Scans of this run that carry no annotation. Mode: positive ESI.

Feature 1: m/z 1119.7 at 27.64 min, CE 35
795.8 309
878.1 407
946.3 268
1075.4 999
1097.0 845
1101.5 602

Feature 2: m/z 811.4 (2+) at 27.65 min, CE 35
666.5 123
680.2 608
681.0 140
722.8 119
736.7 999
737.5 307
788.5 198
793.3 95
1164.6 110
1165.6 155

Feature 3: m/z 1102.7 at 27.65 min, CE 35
485.3 270
486.3 322
647.3 360
648.3 368
665.3 984
666.2 999
1043.6 146
1044.5 252
1083.6 148
1084.6 443

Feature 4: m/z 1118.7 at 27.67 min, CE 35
779.3 371
839.1 999
1100.6 667

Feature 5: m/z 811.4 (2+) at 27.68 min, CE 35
666.5 100
679.8 216
680.5 325
723.0 108
736.6 999
737.6 183
788.2 142
793.2 76
1164.5 128
1165.6 123

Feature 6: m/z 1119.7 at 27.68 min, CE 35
777.6 565
935.8 346
973.1 452
1075.6 609
1101.6 999

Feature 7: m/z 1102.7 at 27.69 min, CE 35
485.3 284
486.3 188
647.3 320
648.4 241
665.2 854
666.3 999
892.4 124
1044.4 270
1083.8 158
1084.6 474

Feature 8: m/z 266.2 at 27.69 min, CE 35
166.1 188
167.1 104
174.2 48
202.0 477
225.0 40
238.1 999
248.3 70
249.1 258
250.2 132
251.0 140

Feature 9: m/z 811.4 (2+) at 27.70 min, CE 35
665.9 148
680.1 638
681.0 165
722.6 171
736.3 637
737.0 999
788.1 239
793.6 113
1164.5 197
1165.6 184

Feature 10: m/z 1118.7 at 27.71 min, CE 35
608.2 706
643.3 999

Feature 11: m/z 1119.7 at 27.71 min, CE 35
413.0 164
429.6 625
551.6 290
896.5 500
935.6 263
1101.4 999

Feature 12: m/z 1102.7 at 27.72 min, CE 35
485.3 291
486.3 186
647.3 372
648.3 225
665.3 999
666.2 861
892.4 176
1044.5 184
1083.7 189
1084.6 429

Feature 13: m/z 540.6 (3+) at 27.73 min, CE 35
405.7 192
440.8 115
471.1 144
472.7 113
492.3 148
509.7 365
672.2 163
684.8 224
736.4 999
808.6 215

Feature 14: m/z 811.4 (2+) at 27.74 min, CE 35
666.2 182
680.1 484
681.0 179
722.7 144
736.3 549
737.0 999
788.3 284
1164.5 162
1165.5 159
1222.5 90

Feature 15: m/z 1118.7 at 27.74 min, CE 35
666.5 433
903.6 468
1008.6 759
1026.5 320
1033.7 488
1091.6 999

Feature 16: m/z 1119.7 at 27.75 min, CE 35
580.2 270
870.9 151
935.5 338
949.1 107
975.4 63
1036.2 999
1041.5 759

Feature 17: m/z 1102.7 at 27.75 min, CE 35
485.3 179
486.3 139
647.3 308
648.4 174
665.3 999
666.4 438
892.4 129
1044.6 118
1083.5 191
1084.6 290

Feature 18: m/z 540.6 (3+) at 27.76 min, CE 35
241.2 329
259.4 447
315.1 587
348.2 304
378.8 749
385.1 999
395.3 562
480.5 957
512.9 351
521.9 661

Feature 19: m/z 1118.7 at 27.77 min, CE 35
981.0 396
1034.9 772
1058.7 292
1060.8 999
1074.1 265
1088.6 370

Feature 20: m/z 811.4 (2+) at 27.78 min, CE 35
666.1 135
680.2 485
680.9 107
722.7 134
736.3 249
737.0 999
788.3 159
789.0 86
1164.5 133
1165.6 148

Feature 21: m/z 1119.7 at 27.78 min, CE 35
496.2 234
574.1 257
709.5 720
801.1 276
941.5 224
1073.1 173
1074.7 999
1092.1 310
1101.9 429

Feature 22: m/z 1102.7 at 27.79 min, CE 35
485.3 180
486.3 195
608.4 103
647.3 284
648.4 302
665.3 946
666.3 999
892.5 109
1044.5 262
1084.7 506

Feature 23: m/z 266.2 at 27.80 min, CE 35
166.2 102
167.1 75
174.1 67
194.9 51
202.0 588
223.0 49
238.0 999
249.2 108
250.0 155
251.0 182

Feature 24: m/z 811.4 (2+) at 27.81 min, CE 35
666.0 216
680.1 713
680.9 108
722.7 189
736.4 752
737.0 999
788.2 284
1065.5 110
1164.5 192
1165.6 177

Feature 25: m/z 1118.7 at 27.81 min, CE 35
671.6 889
849.2 999
1058.3 936
1098.5 218

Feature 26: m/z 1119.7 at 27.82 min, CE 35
471.6 285
771.2 296
782.7 452
940.1 709
957.3 228
980.9 420
1002.6 349
1059.0 477
1096.3 672
1100.9 999

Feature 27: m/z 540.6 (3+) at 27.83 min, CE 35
378.1 534
399.9 455
420.2 708
469.1 382
482.8 576
495.0 700
507.0 612
522.2 835
736.8 999
1175.8 395

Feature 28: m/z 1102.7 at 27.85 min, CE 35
485.2 235
486.3 235
647.3 304
648.4 291
665.3 999
666.4 983
1043.8 149
1044.5 210
1083.7 142
1084.6 455

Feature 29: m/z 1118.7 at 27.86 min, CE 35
911.8 409
955.3 91
978.8 282
1082.3 246
1088.4 999
1094.3 713
1100.3 166

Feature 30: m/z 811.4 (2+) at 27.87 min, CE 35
666.2 111
680.2 512
681.0 142
722.8 120
736.3 285
737.0 999
788.3 115
793.7 88
1164.5 111
1165.5 164

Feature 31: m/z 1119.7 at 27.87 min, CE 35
822.6 184
910.4 308
978.8 999
1105.0 351

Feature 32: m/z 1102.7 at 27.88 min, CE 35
485.3 248
486.2 193
647.3 359
648.4 177
665.3 999
666.4 543
1043.5 132
1044.5 127
1083.6 175
1084.7 339

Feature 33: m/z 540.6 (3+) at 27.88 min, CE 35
399.0 513
409.7 344
420.3 317
428.4 435
441.2 276
522.2 478
540.6 356
559.0 336
735.4 999
736.5 346

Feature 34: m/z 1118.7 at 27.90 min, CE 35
814.3 694
1028.0 999
1100.7 895

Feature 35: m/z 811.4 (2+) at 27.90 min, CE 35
666.7 81
680.1 483
681.0 115
722.7 126
736.7 999
737.5 168
788.1 194
1164.5 137
1165.6 105
1221.5 70

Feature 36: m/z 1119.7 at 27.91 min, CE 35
563.7 575
787.0 207
895.6 279
1037.3 999
1056.1 355
1061.1 140
1092.0 542
1101.4 294

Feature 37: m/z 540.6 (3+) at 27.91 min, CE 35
443.3 192
472.3 287
481.0 184
497.2 356
497.9 260
498.7 266
520.2 280
736.3 999
926.5 186
1129.2 369

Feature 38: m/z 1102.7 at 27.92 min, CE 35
485.3 326
486.3 180
607.3 99
647.3 316
648.3 260
665.3 999
666.3 722
1044.5 186
1083.8 200
1084.6 338

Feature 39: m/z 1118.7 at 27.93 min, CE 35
647.0 999
682.2 956

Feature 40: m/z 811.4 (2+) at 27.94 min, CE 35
666.2 126
680.1 620
681.0 138
723.0 197
736.4 447
737.0 999
788.3 228
793.7 129
1164.5 141
1165.6 191

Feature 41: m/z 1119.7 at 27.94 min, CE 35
505.4 999
530.8 82
611.3 145
877.5 186
925.1 503
1005.9 156
1008.7 169
1020.2 123
1054.7 301
1057.2 178

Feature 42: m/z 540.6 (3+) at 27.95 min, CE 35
394.5 94
491.4 615
507.2 83
509.7 68
522.1 57
523.2 340
526.0 48
727.9 83
736.6 999
1221.7 129

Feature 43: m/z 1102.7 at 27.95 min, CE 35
485.4 153
486.5 196
647.3 258
648.3 213
665.3 999
666.3 896
892.5 138
1044.5 225
1084.0 176
1084.8 365

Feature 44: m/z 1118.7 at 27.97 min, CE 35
648.2 186
665.2 923
861.1 691
953.3 451
1010.5 999

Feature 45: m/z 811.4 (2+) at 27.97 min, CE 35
666.1 180
679.9 307
680.5 429
722.7 175
736.3 583
737.0 999
788.1 206
793.9 91
1164.5 198
1165.6 158

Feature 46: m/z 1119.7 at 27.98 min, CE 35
467.3 107
845.7 124
1000.4 116
1076.3 159
1088.1 999

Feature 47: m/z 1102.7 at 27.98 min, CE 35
339.3 100
485.4 252
486.3 185
647.3 269
648.4 238
665.2 999
666.3 857
1044.3 225
1083.8 199
1084.7 384

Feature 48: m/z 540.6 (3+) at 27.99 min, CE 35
283.4 289
461.2 292
476.4 340
499.2 336
522.3 344
523.1 802
525.3 543
595.4 296
625.3 272
736.3 999

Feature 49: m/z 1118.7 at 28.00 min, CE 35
478.1 999

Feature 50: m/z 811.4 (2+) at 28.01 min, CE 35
666.5 87
680.1 470
681.0 99
736.6 999
737.4 188
788.1 200
789.0 74
793.6 92
1164.5 138
1165.5 110

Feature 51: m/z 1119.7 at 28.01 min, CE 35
401.5 447
650.1 404
669.4 214
828.9 355
833.0 540
957.3 224
971.7 249
1028.1 399
1089.4 291
1097.5 999

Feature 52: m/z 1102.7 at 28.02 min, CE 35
485.3 255
486.2 205
647.3 317
648.3 189
665.2 999
666.3 560
1043.4 130
1044.5 170
1083.6 245
1084.7 307

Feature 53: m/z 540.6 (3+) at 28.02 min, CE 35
461.7 37
475.1 93
491.5 181
498.1 57
523.4 63
525.1 52
526.0 85
736.3 999
737.0 910
817.4 54

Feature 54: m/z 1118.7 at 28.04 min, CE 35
649.5 321
981.5 999
1088.9 189
1091.6 758

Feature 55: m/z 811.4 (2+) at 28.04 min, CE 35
666.3 100
680.2 536
681.1 95
723.0 101
736.3 233
737.0 999
788.6 212
793.7 99
1164.5 111
1165.5 166

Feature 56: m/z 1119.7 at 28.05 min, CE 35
429.1 78
487.2 160
520.9 96
573.4 60
655.0 127
811.6 518
822.6 106
874.8 60
894.1 139
1092.1 999

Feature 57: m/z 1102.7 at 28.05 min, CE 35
485.3 253
486.2 244
607.4 141
647.3 319
648.3 308
665.2 999
666.3 887
1044.4 168
1083.5 144
1084.7 472

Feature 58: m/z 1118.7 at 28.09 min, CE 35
784.9 539
1019.4 999

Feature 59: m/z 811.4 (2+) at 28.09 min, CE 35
666.2 110
679.8 176
680.5 414
722.7 124
736.7 999
737.4 211
788.3 158
793.7 96
1164.5 101
1165.6 151

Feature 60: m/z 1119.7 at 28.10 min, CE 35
518.3 999
683.5 120
840.2 316
1101.4 118

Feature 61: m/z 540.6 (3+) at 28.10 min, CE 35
379.3 252
395.3 75
403.3 41
439.5 44
456.2 177
491.3 173
507.2 78
523.4 269
736.4 999
1048.6 44

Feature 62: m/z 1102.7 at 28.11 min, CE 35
485.3 193
486.3 185
647.2 266
648.4 175
665.3 999
666.3 545
892.3 120
1044.4 143
1083.6 176
1084.5 319

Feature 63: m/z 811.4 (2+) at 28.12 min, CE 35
666.5 76
679.9 238
680.5 441
722.8 125
736.7 999
737.5 278
788.4 272
793.5 124
1164.6 137
1165.6 168

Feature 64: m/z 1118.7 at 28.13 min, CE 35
1020.5 310
1033.6 999
1069.7 635

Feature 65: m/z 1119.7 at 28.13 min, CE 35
675.3 252
739.4 200
876.5 999
957.7 215
1031.6 350
1093.0 586

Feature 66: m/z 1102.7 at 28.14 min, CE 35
485.3 187
486.3 141
607.3 118
647.3 330
648.2 147
665.3 999
666.4 570
1044.3 113
1083.5 196
1084.6 301

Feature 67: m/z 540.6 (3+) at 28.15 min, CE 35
472.2 493
482.7 192
492.3 343
493.9 357
522.5 868
523.9 785
680.5 999
736.2 867
994.6 384
1048.5 243

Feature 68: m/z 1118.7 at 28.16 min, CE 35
340.3 706
624.3 999
639.7 166
996.6 532

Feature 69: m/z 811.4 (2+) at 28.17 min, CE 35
666.5 87
680.1 545
681.0 112
722.6 135
736.6 999
737.5 241
788.3 284
1066.5 95
1164.5 112
1165.6 144

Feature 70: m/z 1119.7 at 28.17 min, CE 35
668.2 448
681.8 558
822.8 360
977.7 999
1084.2 302
1101.0 258

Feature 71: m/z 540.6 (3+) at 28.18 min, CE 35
377.9 410
399.5 289
468.9 552
497.8 270
522.2 999
523.2 271
531.5 328
714.0 535
736.5 715
1221.5 305

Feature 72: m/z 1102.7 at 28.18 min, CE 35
485.4 207
486.3 152
647.3 313
648.3 255
665.2 999
666.3 560
892.4 101
1044.4 159
1083.6 200
1084.6 370

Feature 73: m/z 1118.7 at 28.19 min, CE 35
680.2 585
938.5 469
1056.4 999

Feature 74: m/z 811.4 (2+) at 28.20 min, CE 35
666.1 191
679.8 290
680.5 529
723.1 143
736.3 569
737.0 999
788.1 278
793.6 96
1164.5 218
1165.5 188

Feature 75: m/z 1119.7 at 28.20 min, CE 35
510.1 69
783.5 237
817.4 125
833.7 131
853.3 999
962.8 83
1098.7 215

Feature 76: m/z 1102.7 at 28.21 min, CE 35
485.2 226
486.2 249
647.3 265
648.3 202
665.3 999
666.4 752
892.5 169
1044.5 196
1083.7 179
1084.6 389

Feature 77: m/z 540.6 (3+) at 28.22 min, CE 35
341.5 83
413.3 174
450.1 157
472.3 150
489.4 207
493.9 145
494.7 93
529.3 94
666.3 407
736.3 999

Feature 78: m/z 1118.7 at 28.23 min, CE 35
472.4 176
485.5 277
624.1 195
650.7 239
691.4 785
763.5 770
791.6 102
964.1 265
1094.7 999

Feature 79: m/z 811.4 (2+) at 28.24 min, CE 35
666.1 203
679.8 364
680.5 499
722.7 187
736.3 918
737.0 999
788.6 224
1065.5 113
1164.6 232
1165.5 179

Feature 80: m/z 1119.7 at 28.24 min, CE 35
506.4 312
692.0 999
768.5 140
785.5 166
921.0 549
1048.2 193

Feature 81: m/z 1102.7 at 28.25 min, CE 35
485.3 250
486.3 160
647.3 299
648.3 213
665.3 999
666.3 826
892.4 146
1044.4 203
1083.7 195
1084.6 435

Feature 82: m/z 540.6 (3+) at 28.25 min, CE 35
337.5 188
356.7 578
472.1 118
509.9 691
511.9 158
513.7 244
520.3 134
522.0 601
527.6 383
736.2 999

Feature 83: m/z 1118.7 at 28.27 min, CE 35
472.3 999
810.9 979
961.6 206
1100.7 228

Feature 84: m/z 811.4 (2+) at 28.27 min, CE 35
666.3 140
680.3 605
722.8 136
736.3 272
737.0 999
737.9 89
788.4 248
793.7 98
1066.5 71
1165.6 163

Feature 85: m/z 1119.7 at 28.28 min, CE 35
536.2 351
667.9 615
741.7 325
897.1 560
958.0 812
995.6 231
997.7 999

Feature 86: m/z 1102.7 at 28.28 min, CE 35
485.3 238
486.3 168
647.2 275
648.3 183
665.3 999
666.3 499
1043.4 131
1044.4 205
1083.5 153
1084.6 299

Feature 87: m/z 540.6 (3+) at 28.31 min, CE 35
426.2 84
461.5 67
491.5 125
512.3 135
525.1 96
679.9 83
680.8 106
736.5 999
737.3 78
1164.8 59

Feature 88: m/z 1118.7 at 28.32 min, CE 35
319.5 696
986.3 414
1040.8 999

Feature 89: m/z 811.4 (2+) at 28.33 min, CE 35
666.1 153
680.1 670
680.9 129
722.6 171
736.3 571
736.9 999
787.9 99
788.5 171
1164.6 192
1165.5 171

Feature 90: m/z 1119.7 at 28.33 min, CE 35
791.4 999
795.4 299
839.0 671
877.7 782
893.2 574
910.5 257
956.2 174
957.0 710
962.9 773
1102.4 339

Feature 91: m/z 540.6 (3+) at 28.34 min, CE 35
248.3 199
309.9 425
441.1 390
470.8 318
497.8 728
505.0 395
522.0 315
522.9 999
671.4 671
736.5 675

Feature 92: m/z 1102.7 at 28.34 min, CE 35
339.3 83
485.3 205
486.3 172
647.3 202
648.3 191
665.3 683
666.4 999
892.5 88
1044.4 222
1084.6 420

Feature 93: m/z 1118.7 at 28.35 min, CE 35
650.4 103
920.2 76
956.6 288
974.6 466
990.0 411
1004.8 160
1030.3 772
1100.4 999

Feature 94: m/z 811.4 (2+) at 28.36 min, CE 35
666.2 145
679.8 95
680.5 490
722.8 160
736.8 999
737.5 340
788.4 183
1066.4 84
1164.6 83
1165.6 148

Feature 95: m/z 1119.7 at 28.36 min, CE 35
528.7 392
575.1 234
763.7 229
772.2 439
795.5 152
897.7 69
962.6 301
1006.4 80
1059.0 218
1092.5 999

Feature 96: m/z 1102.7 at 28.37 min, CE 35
485.2 257
486.2 168
647.3 354
648.4 201
665.2 999
666.3 643
892.3 107
1044.3 159
1083.5 140
1084.7 372

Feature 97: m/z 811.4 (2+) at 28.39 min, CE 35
666.5 109
679.8 153
680.4 408
722.7 121
736.7 999
737.5 265
788.2 164
793.7 86
1164.6 102
1165.5 126

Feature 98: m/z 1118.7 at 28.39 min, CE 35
587.6 28
642.5 58
749.3 94
885.6 215
953.4 52
965.9 88
974.5 114
1090.7 79
1105.5 999

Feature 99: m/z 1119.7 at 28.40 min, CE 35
440.3 728
722.0 353
762.0 396
782.6 682
911.7 173
983.3 914
1061.8 999
1091.8 309

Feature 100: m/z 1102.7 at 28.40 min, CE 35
485.4 267
486.4 147
647.3 276
648.3 178
665.3 999
666.3 589
1043.5 137
1044.5 165
1083.6 193
1084.6 318
